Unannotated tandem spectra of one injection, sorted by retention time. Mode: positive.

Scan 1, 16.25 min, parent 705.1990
above 60% of base peak: 705.200
below 5%: 172.120; 226.055; 284.060; 444.273; 471.323; 495.263; 541.261; 681.359; 700.635

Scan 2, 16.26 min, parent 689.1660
above 60% of base peak: 689.168
5-25%: 632.339; 634.333; 648.369; 649.374
below 5%: 488.734; 514.347; 601.336; 616.305; 633.343; 634.362; 635.336; 650.360; 650.397

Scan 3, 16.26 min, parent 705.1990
above 60% of base peak: 705.199
below 5%: 231.182; 363.196; 588.383

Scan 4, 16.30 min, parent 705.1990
above 60% of base peak: 705.202
below 5%: 109.110; 323.143

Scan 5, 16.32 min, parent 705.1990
above 60% of base peak: 705.200
below 5%: 341.023; 439.242; 493.193; 596.347; 607.432

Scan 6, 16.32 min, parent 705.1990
above 60% of base peak: 705.199
below 5%: 124.091; 212.150; 240.970; 269.000; 341.160; 364.052; 503.291; 523.489; 557.315; 564.254; 593.722; 602.332; 637.463

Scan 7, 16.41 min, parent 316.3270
above 60% of base peak: 88.079; 106.091
25-60%: 316.327
5-25%: 70.069; 89.082; 91.052; 102.095; 107.086; 117.074; 230.104; 256.268; 274.017; 298.320; 299.315

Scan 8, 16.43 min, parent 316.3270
above 60% of base peak: 88.078; 106.090; 316.327
25-60%: 70.070
5-25%: 86.055; 102.097; 107.094; 298.310; 298.325; 298.964
below 5%: 79.057; 95.088; 124.967; 134.078

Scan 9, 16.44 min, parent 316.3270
above 60% of base peak: 88.080; 106.090; 316.329
25-60%: 70.067
5-25%: 69.073; 71.089; 102.095; 105.039; 213.114; 263.123; 298.315; 299.326
below 5%: 152.060; 298.279

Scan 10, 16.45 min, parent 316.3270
above 60% of base peak: 88.078; 106.091
25-60%: 70.068; 316.324
5-25%: 71.066; 85.106; 89.078; 102.094; 102.101; 103.101; 126.072; 254.287; 260.112; 298.321

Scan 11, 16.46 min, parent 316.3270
above 60% of base peak: 88.079; 316.325
25-60%: 70.069; 106.090
5-25%: 68.051; 85.102; 102.098; 107.096; 213.119; 298.314
below 5%: 95.090; 107.072; 236.111; 253.279

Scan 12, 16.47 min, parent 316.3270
above 60% of base peak: 88.079; 106.089; 316.324
5-25%: 70.069; 85.102; 89.086; 103.090; 298.308; 298.330; 299.313
below 5%: 102.081; 102.107; 287.114; 298.321

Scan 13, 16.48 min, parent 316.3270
above 60% of base peak: 88.078; 316.326
25-60%: 102.094; 106.088
5-25%: 70.068; 81.068; 85.099; 107.096; 176.101; 237.123; 278.151; 298.317; 299.322
below 5%: 298.301

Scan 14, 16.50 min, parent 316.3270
above 60% of base peak: 88.078; 106.089; 316.329
25-60%: 102.095; 214.121; 298.313
5-25%: 70.069; 71.088; 72.084; 85.103; 89.081; 213.120; 261.123; 272.305

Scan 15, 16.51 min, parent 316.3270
above 60% of base peak: 88.079; 106.090; 316.329
25-60%: 70.068
5-25%: 102.096; 254.290; 298.321
below 5%: 89.084; 103.098; 158.070; 204.181; 299.298; 299.318

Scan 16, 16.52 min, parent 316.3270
above 60% of base peak: 88.079; 106.088; 316.330
5-25%: 68.051; 70.067; 71.072; 71.088; 85.109; 89.084; 91.060; 102.093; 272.304; 298.311; 299.320

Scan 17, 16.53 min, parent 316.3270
above 60% of base peak: 106.089; 316.325
25-60%: 70.068; 88.079
5-25%: 102.095; 107.096; 279.140; 298.325
below 5%: 85.103; 137.021; 171.083; 213.131; 237.107; 299.341

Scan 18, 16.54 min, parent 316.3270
above 60% of base peak: 106.089; 316.325
25-60%: 88.080
5-25%: 70.068; 102.094; 107.093; 298.293; 298.314
below 5%: 71.089; 299.311

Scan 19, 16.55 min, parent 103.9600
above 60% of base peak: 65.042; 77.041; 92.054
25-60%: 67.056; 79.057; 93.057
5-25%: 54.059; 66.051; 78.050; 80.053; 91.044

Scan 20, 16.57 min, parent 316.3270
above 60% of base peak: 88.079; 316.327
25-60%: 106.090; 298.317
5-25%: 70.068; 102.094; 237.111; 270.282; 299.317
below 5%: 57.074; 213.108; 215.786; 262.103; 300.319

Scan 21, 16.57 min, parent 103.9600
above 60% of base peak: 92.053
5-25%: 65.041; 67.055; 75.025; 80.054; 81.078; 89.041; 91.062; 93.059

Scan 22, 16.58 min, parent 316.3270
above 60% of base peak: 316.329
25-60%: 88.079; 106.090; 298.318
5-25%: 70.067; 71.068; 71.089; 85.100; 102.092; 104.095; 255.284; 276.125
below 5%: 230.102; 263.124

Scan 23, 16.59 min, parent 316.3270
above 60% of base peak: 88.079; 316.329
25-60%: 70.069; 106.090
5-25%: 72.090; 85.105; 86.059; 89.084; 95.087; 102.098; 213.120; 237.125; 298.318; 303.145

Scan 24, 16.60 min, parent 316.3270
above 60% of base peak: 106.090; 316.328
25-60%: 70.067; 88.079; 102.096
5-25%: 71.090; 99.082; 103.102; 213.116; 298.308; 299.317
below 5%: 83.081; 85.105; 236.109

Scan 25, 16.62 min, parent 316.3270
above 60% of base peak: 88.078; 106.089; 316.330
25-60%: 70.068; 298.314
5-25%: 71.089; 102.095; 236.108; 254.286
below 5%: 68.050; 86.056; 91.053; 107.090; 163.049

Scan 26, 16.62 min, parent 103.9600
above 60% of base peak: 92.051; 93.062
25-60%: 65.041; 79.058; 80.054
5-25%: 67.052; 77.041; 79.042; 81.073; 89.046

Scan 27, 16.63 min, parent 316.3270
above 60% of base peak: 88.078; 106.090; 316.328
25-60%: 298.319
5-25%: 70.070; 71.072; 71.090; 102.093; 107.095; 158.109; 213.118; 237.128; 238.119; 272.301

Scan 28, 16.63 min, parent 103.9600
above 60% of base peak: 65.042; 92.052
25-60%: 66.052; 80.054; 93.063
5-25%: 67.044; 67.057; 77.045; 78.038; 79.056; 96.004

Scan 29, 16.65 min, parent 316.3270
above 60% of base peak: 88.078; 106.091; 316.325
25-60%: 70.069; 298.315
5-25%: 70.082; 71.088; 89.084; 102.093; 213.117; 237.119; 254.282; 278.140
below 5%: 299.325

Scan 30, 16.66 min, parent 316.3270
above 60% of base peak: 88.079; 316.327
25-60%: 106.089
5-25%: 70.069; 102.095; 107.095; 109.109; 298.312
below 5%: 70.056; 89.084; 106.118; 158.097; 213.117; 301.309

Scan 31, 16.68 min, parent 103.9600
above 60% of base peak: 92.052
25-60%: 65.043; 77.040; 93.058
5-25%: 66.049; 67.059; 78.038; 79.059; 80.051; 89.034

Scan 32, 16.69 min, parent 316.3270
above 60% of base peak: 88.079; 106.090; 316.328
25-60%: 70.068; 298.314
5-25%: 71.088; 102.094; 213.125; 236.105; 254.285; 272.303
below 5%: 89.085; 103.098; 107.091

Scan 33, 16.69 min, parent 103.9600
above 60% of base peak: 65.041; 92.053; 93.063
5-25%: 62.021; 67.049; 77.046; 78.036; 78.047; 79.061; 80.054

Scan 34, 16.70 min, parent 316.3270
above 60% of base peak: 88.079; 316.325
25-60%: 70.068; 106.089; 298.317
5-25%: 102.096; 254.288
below 5%: 107.094; 247.111

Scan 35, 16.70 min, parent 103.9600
above 60% of base peak: 65.042; 67.044; 67.058; 78.038; 92.054; 93.060
25-60%: 66.050; 77.040; 91.046
5-25%: 65.911

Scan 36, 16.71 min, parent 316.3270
above 60% of base peak: 88.079; 106.089; 316.328
25-60%: 70.068
5-25%: 71.087; 102.095; 107.092; 272.296; 273.304; 298.318; 299.325
below 5%: 85.105; 86.066; 213.119

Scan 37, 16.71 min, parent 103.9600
above 60% of base peak: 65.041; 92.054; 93.061
5-25%: 66.050; 74.007; 77.042; 78.038; 79.047; 80.052; 89.040; 91.056; 94.069
below 5%: 67.056

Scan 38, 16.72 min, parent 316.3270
above 60% of base peak: 88.079; 106.090; 316.327
5-25%: 70.069; 71.088; 102.094; 254.289; 298.313; 299.319
below 5%: 86.064; 103.095; 107.090; 213.119; 272.305

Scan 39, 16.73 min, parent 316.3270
above 60% of base peak: 88.079; 316.328
25-60%: 106.088; 298.317
5-25%: 70.067; 71.089; 89.084; 102.094; 107.092; 213.118; 254.290; 272.302
below 5%: 80.105; 299.314

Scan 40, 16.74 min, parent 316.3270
above 60% of base peak: 88.079; 316.326
25-60%: 70.068; 106.089
5-25%: 71.086; 102.095; 298.312
below 5%: 71.068; 89.084; 100.080; 106.062; 107.092; 181.938; 272.294

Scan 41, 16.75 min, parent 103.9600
above 60% of base peak: 92.052; 93.060
25-60%: 65.039
5-25%: 66.049; 67.059; 68.052; 77.041; 78.036; 79.060; 81.061; 89.038; 91.052; 92.073

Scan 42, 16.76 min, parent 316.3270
above 60% of base peak: 88.079; 316.328
25-60%: 70.068; 106.090; 298.321
5-25%: 85.101; 102.094; 270.276; 299.322
below 5%: 71.086; 107.096; 188.148; 278.146

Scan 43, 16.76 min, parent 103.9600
above 60% of base peak: 92.053; 93.061
25-60%: 66.050; 79.057
5-25%: 65.044; 77.039; 80.054; 81.074; 89.041; 92.044

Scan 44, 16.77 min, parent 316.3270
above 60% of base peak: 88.079; 106.089; 316.330
25-60%: 298.317
5-25%: 70.067; 102.095; 213.116; 255.300; 277.223; 299.325
below 5%: 86.063; 145.071; 237.128; 256.235

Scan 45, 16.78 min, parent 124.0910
above 60% of base peak: 83.065; 124.090
5-25%: 64.022; 107.064; 108.067

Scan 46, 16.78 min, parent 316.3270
above 60% of base peak: 88.079; 316.329
25-60%: 106.089
5-25%: 70.067; 102.093; 298.320
below 5%: 58.077; 71.087; 85.105; 107.085; 190.166; 272.309; 278.151; 299.326

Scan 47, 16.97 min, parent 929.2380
above 60% of base peak: 929.237
below 5%: 335.228

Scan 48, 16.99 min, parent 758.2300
above 60% of base peak: 281.056
25-60%: 147.070; 341.024
5-25%: 73.050; 149.050; 207.036; 221.088; 267.004; 282.056; 283.056; 326.972; 342.024; 415.044
below 5%: 324.992

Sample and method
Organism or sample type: Bacillus velezensis and Rhizoctonia solani
MS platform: Xevo G2 Q-Tof
Study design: Bacillus velezensis was grown alone and in co-culture with the pathogens Burkholderia glumae, Gaeumannomyces graminis and Rhizoctonia solani on LB or PDA. Extracts from monocultures, co-culture zones and interaction zones were compared with medium blanks to study metabolites produced during antagonism.
Preparation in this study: Extracts from agar cultures analysed by LC-MS on a Xevo G2 Q-Tof, centroid data; three injections per sample.
Run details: treatment: co-culture with R. solani; setting: co-culture zone, pathogen side
Study: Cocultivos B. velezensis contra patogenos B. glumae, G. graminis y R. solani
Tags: coculture
